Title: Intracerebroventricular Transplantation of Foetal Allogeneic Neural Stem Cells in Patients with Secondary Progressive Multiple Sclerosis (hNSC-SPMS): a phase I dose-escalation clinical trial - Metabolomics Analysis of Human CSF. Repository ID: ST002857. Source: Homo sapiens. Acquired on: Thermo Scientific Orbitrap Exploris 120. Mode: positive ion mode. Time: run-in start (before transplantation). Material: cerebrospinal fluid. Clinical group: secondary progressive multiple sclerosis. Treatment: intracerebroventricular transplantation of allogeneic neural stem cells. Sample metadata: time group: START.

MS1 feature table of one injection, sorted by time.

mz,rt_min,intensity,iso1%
158.413,3.32,1.6e5,-
382.045,3.32,1.5e5,-
449.114,3.32,1.3e5,-
651.122,3.33,6.1e5,41
658.130,3.33,5.9e5,40
264.090,3.33,4.0e5,-
207.032,3.33,2.6e5,-
322.078,3.33,2.4e5,-
298.082,3.33,2.3e5,-
243.071,3.33,1.6e5,-
705.136,3.33,3.0e5,-
373.081,3.33,2.3e5,-
281.047,3.33,2.0e5,-
80.037,3.33,1.9e5,-
430.088,3.33,1.4e5,-
660.223,3.33,1.4e5,-
769.125,3.34,6.7e5,61
615.143,3.34,2.6e5,-
102.128,3.34,2.8e5,-
130.159,3.34,1.4e5,-
519.139,3.35,5.6e5,-
447.100,3.35,2.5e5,-
627.119,3.35,2.1e5,-
174.128,3.35,1.7e5,-
79.029,3.35,1.0e5,-
69.045,3.35,2.0e5,-
170.096,3.35,8.7e4,-
538.150,3.35,8.6e4,-
723.164,3.35,8.2e4,-
554.176,3.36,5.3e5,44
912.198,3.36,3.6e5,81
775.157,3.36,3.2e5,61
688.163,3.36,1.0e5,-
100.076,3.36,8.6e4,-
84.081,3.36,7.8e4,-
141.102,3.36,5.8e4,-
582.207,3.36,3.9e4,-
80.050,3.36,6.1e5,-
693.117,3.36,2.2e5,49
743.175,3.36,1.3e5,61
853.134,3.36,8.9e4,54
671.135,3.36,7.0e4,-
808.223,3.36,6.9e4,-
488.109,3.36,5.8e4,-
100.112,3.36,5.5e4,-
730.152,3.36,4.1e4,-
403.233,3.37,5.4e5,-
114.074,3.37,3.7e5,-
595.137,3.37,3.6e5,61
331.284,3.37,2.8e5,22
520.140,3.37,2.1e5,-
464.130,3.37,1.8e5,-
313.274,3.37,1.6e5,-
465.127,3.37,1.1e5,-
745.154,3.37,1.0e5,60
329.160,3.37,9.0e4,-
165.114,3.37,7.3e4,-
480.157,3.37,7.0e4,-
598.135,3.37,6.4e4,-
810.221,3.37,4.5e4,-
271.227,3.37,3.9e4,-
724.165,3.37,3.7e4,72
667.177,3.37,3.4e5,65
917.153,3.37,2.2e5,92
140.068,3.37,1.4e5,-
859.129,3.37,6.1e4,-
471.366,3.37,4.9e4,-
719.206,3.38,7.0e4,-
67.042,3.38,5.4e4,-
140.068,3.38,1.6e5,7
739.607,3.39,2.1e5,44
449.285,3.39,9.2e4,27
386.275,3.39,9.0e4,45
248.148,3.39,7.4e4,36
565.430,3.39,4.6e4,68
826.500,3.39,3.9e4,63
341.305,3.39,4.4e5,21
83.060,3.39,1.0e5,-
859.164,3.40,1.5e5,77
845.113,3.41,4.5e5,69
373.081,3.41,4.5e4,-
619.099,3.41,4.5e5,48
614.143,3.41,1.7e5,53
656.226,3.41,1.6e5,52
805.149,3.41,1.5e5,69
840.158,3.41,1.3e5,65
806.244,3.41,1.1e5,-
807.244,3.41,9.8e4,54
720.207,3.41,4.2e4,-
843.133,3.41,3.7e4,-
775.157,3.42,2.8e5,65
799.141,3.42,1.0e5,73
729.152,3.42,6.0e4,74
383.313,3.42,5.2e4,-
657.130,3.42,4.0e4,-
656.133,3.42,3.8e4,-
223.064,3.42,4.1e5,-
135.003,3.42,1.0e5,-
701.138,3.42,7.5e4,63
163.098,3.42,9.8e4,-
855.207,3.42,9.2e4,-
229.141,3.42,4.2e4,-
127.087,3.42,4.0e4,-
124.087,3.43,4.8e5,-
113.071,3.43,4.3e5,-
83.060,3.43,3.6e5,-
87.092,3.43,1.4e5,-
101.071,3.43,9.2e4,-
242.925,3.43,3.8e4,-
561.128,3.44,5.2e5,-
554.140,3.44,5.8e4,41
686.183,3.44,3.5e5,56
691.138,3.44,3.0e5,58
649.125,3.44,2.3e5,48
559.096,3.44,1.7e5,44
723.165,3.44,5.4e4,57
653.124,3.44,3.7e4,44
218.920,3.45,6.7e4,-
723.143,3.45,5.2e4,47
655.133,3.45,6.6e4,-
474.940,3.45,4.1e4,-
521.118,3.45,4.1e4,-
101.071,3.46,8.5e4,-
103.956,3.46,5.1e4,-
931.204,3.47,7.8e4,80
698.500,3.47,9.7e4,50
107.061,3.47,5.7e4,-
101.035,3.47,4.2e4,-
149.082,3.47,3.9e4,-
136.087,3.47,3.7e4,-
693.117,3.47,2.9e5,54
859.130,3.47,7.7e4,77
854.175,3.47,5.4e4,56
124.087,3.48,3.2e5,5
83.060,3.48,2.5e5,-
691.398,3.48,1.0e5,44
688.162,3.48,7.8e4,56
670.468,3.49,6.5e5,47
653.442,3.49,4.3e4,45
835.124,3.49,2.8e5,63
123.079,3.49,1.3e5,-
857.106,3.49,6.2e4,65
696.484,3.49,4.3e4,40
729.142,3.49,4.1e4,56
87.092,3.50,1.4e5,-
128.118,3.50,1.4e5,-
626.216,3.50,1.2e5,57
781.211,3.50,1.6e5,-
788.163,3.50,1.3e5,32
631.172,3.50,8.7e4,59
805.149,3.50,7.8e4,-
789.118,3.50,4.3e4,-
727.144,3.51,8.8e4,60
877.160,3.51,1.1e5,71
745.154,3.51,1.1e5,-
746.155,3.51,9.1e4,69
171.149,3.51,5.2e4,-
939.215,3.51,3.6e4,-
940.231,3.51,5.4e4,86
685.187,3.51,5.0e4,-
819.192,3.52,1.2e5,56
879.165,3.52,9.1e4,-
769.115,3.52,5.4e4,-
671.136,3.52,5.0e4,54
690.159,3.52,4.2e4,-
524.129,3.54,1.0e5,41
124.087,3.54,3.3e5,-
529.085,3.54,3.2e5,38
881.167,3.54,4.5e4,66
709.148,3.54,4.3e4,51
880.263,3.55,1.1e5,74
647.166,3.55,7.3e4,-
619.135,3.55,5.8e4,47
507.103,3.55,4.7e4,28
817.194,3.55,2.4e5,77
649.125,3.55,9.0e4,-
925.174,3.56,4.7e4,74
873.160,3.56,4.5e4,73
594.158,3.56,6.7e4,-
595.156,3.56,4.6e4,41
124.087,3.56,5.6e5,-
99.055,3.56,5.5e5,-
83.061,3.56,5.0e5,-
87.092,3.56,1.9e5,-
110.071,3.56,1.8e5,-
101.071,3.56,1.7e5,-
140.082,3.56,1.5e5,-
97.076,3.56,1.2e5,-
112.087,3.56,9.0e4,-
153.113,3.56,8.7e4,-
122.071,3.56,8.6e4,-
784.188,3.56,7.8e4,-
880.167,3.56,5.9e4,-
151.098,3.56,5.7e4,-
136.087,3.56,5.2e4,-
101.035,3.56,4.6e4,-
780.191,3.57,3.2e5,-
110.522,3.57,3.6e4,-
807.128,3.57,4.0e4,71
284.295,3.58,5.5e4,-
